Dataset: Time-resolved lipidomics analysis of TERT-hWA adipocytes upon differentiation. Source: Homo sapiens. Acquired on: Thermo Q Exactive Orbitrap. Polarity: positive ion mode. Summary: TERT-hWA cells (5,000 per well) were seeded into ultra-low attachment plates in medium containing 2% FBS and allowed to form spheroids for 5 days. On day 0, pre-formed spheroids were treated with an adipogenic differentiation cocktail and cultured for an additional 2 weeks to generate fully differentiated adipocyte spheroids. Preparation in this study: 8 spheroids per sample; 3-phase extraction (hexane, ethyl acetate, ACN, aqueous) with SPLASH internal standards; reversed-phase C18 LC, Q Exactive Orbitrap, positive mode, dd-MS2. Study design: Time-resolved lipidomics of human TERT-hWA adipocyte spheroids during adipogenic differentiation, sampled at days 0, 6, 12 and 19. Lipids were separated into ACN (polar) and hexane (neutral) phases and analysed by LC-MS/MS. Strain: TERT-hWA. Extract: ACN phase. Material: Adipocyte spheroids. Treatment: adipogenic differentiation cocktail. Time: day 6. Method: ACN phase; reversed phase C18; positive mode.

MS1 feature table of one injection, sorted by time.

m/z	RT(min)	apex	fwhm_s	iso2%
289.1775	19.19	4.0e4	21	-
322.2955	19.19	3.9e4	35	-
352.1031	19.23	6.9e4	869	-
328.2484	19.23	4.8e4	261	-
302.2329	19.23	4.1e4	29	-
441.2105	19.23	3.9e4	24	-
252.0506	19.23	3.8e4	32	-
399.1785	19.27	6.9e4	712	-
253.1050	19.27	4.5e4	13	-
536.8786	19.27	4.3e4	48	-
635.8800	19.32	5.2e4	181	-
321.2056	19.32	4.9e4	141	-
351.1782	19.32	4.5e4	72	-
855.8291	19.32	4.4e4	37	-
421.8890	19.32	4.2e4	53	-
274.1886	19.32	4.2e4	69	-
538.1642	19.32	4.1e4	29	-
803.5446	19.32	4.1e4	21	-
557.8642	19.32	4.0e4	32	-
651.8674	19.36	1.0e5	900	-
601.4721	19.36	4.5e4	24	-
446.8883	19.41	7.7e4	966	-
279.1209	19.41	5.3e4	141	-
283.1755	19.41	4.6e4	37	-
400.2973	19.41	4.4e4	29	-
283.9732	19.45	4.2e4	51	-
409.2721	19.50	5.2e4	173	-
301.1631	19.50	4.9e4	13	-
544.8922	19.50	4.8e4	35	-
504.8612	19.50	4.1e4	21	-
613.1837	19.54	4.4e4	117	-
1032.7739	19.58	5.1e4	224	-
693.8365	19.63	5.5e4	19	-
307.1519	19.63	4.4e4	16	-
672.5262	19.63	4.3e4	72	-
898.7896	19.67	1.1e5	21	-
700.6281	19.67	1.0e5	21	-
903.7412	19.67	9.6e4	16	-
479.3940	19.67	4.8e4	66	-
851.7109	19.72	5.5e4	16	-
